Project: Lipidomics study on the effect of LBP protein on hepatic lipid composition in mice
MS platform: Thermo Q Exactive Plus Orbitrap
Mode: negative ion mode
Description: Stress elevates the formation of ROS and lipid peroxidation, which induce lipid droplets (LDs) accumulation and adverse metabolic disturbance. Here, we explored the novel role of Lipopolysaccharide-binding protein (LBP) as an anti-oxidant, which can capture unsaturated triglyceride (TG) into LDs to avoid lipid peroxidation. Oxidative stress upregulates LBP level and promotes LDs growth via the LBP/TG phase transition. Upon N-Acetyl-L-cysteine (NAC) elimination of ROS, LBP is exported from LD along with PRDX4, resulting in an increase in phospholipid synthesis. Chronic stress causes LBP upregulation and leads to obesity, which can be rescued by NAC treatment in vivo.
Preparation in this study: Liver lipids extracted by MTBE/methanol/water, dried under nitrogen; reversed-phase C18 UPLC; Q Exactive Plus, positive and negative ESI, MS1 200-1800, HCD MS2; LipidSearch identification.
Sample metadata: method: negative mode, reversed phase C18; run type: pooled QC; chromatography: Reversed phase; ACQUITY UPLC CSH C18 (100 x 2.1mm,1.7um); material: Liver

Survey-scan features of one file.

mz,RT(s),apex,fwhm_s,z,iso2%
1103.6507,120,4.3e5,9,1,-
624.3513,120,4.0e5,19,-,-
470.3495,120,3.2e5,11,-,-
258.9169,120,2.0e5,5,-,-
557.3209,120,1.9e5,11,-,-
437.2675,121,5.7e5,13,-,-
540.5475,121,4.9e5,9,-,-
408.2576,121,2.9e5,12,-,-
383.2913,121,1.8e5,6,-,-
1442.9425,122,8.4e5,7,1,-
1557.0090,122,4.0e5,9,1,-
398.2694,124,1.1e6,11,1,-
573.3905,124,7.3e5,12,-,-
632.3430,124,4.7e5,11,-,-
395.1532,124,4.3e5,9,-,-
1087.6949,124,4.2e5,13,-,-
536.2985,124,3.5e5,16,-,-
1015.5984,124,3.2e5,7,-,-
638.3682,124,2.4e5,9,-,-
610.3372,125,1.1e6,12,-,-
457.2807,125,4.4e5,13,-,-
535.2013,125,3.3e5,11,-,-
640.3483,125,3.0e5,11,-,-
349.1110,125,2.3e5,12,-,-
696.3473,126,9.5e5,11,1,-
345.2433,126,5.5e5,13,-,-
498.2906,126,2.7e5,15,-,-
520.2661,128,1.2e6,18,1,-
324.2541,128,4.8e5,12,-,-
604.3120,128,2.4e5,11,-,-
301.2250,129,3.6e5,8,-,-
634.3335,129,3.3e5,26,-,-
374.2698,130,1.1e6,10,1,-
499.2871,130,9.3e5,12,-,-
999.6429,130,9.0e5,8,1,-
407.2566,130,2.0e5,12,-,-
1041.6153,130,1.7e5,8,-,-
592.3623,132,1.4e6,15,1,-
957.5960,132,1.4e6,8,1,18
599.3212,132,1.1e6,15,1,-
